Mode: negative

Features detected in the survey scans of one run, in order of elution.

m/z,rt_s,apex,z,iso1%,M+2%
916.640,1054,1.9e1,-,-,-
765.575,1054,1.4e1,-,-,-
885.653,1055,2.0e1,-,-,-
637.134,1055,1.2e1,-,-,-
221.800,1056,3.5e1,-,-,-
205.866,1056,1.7e1,-,-,-
102.932,1056,1.3e1,-,-,-
463.225,1056,1.0e1,-,-,-
485.287,1056,3.8e1,-,-,-
685.520,1057,3.0e1,-,-,-
685.502,1057,3.6e1,-,-,-
695.549,1057,2.8e1,-,-,-
136.859,1057,2.7e1,-,-,-
482.340,1057,2.3e1,-,-,-
686.514,1057,1.7e1,-,-,-
407.265,1058,1.7e1,-,-,-
437.337,1058,1.6e1,-,-,-
917.676,1058,1.5e1,-,-,-
796.602,1058,1.4e1,-,-,-
807.630,1059,3.7e1,-,-,-
479.362,1059,1.6e1,-,-,-
102.953,1059,1.7e1,-,-,-
222.843,1060,2.1e1,-,-,-
125.931,1060,2.4e1,-,-,-
572.439,1060,2.1e1,-,-,-
467.308,1060,1.8e1,-,-,-
764.535,1061,8.6e0,-,-,-
962.601,1062,9.1e0,-,-,-
119.946,1062,8.1e0,-,-,-
670.504,1062,2.5e1,-,-,-
667.512,1063,1.8e1,-,-,-
264.166,1063,1.2e1,-,-,-
727.497,1063,1.2e1,-,-,-
645.535,1063,1.0e1,-,-,-
485.279,1064,3.0e1,-,-,-
201.860,1064,2.1e1,-,-,-
788.469,1064,1.0e1,-,-,-
789.221,1064,9.1e0,-,-,-
692.542,1064,1.5e1,-,-,-
139.945,1064,1.5e1,-,-,-
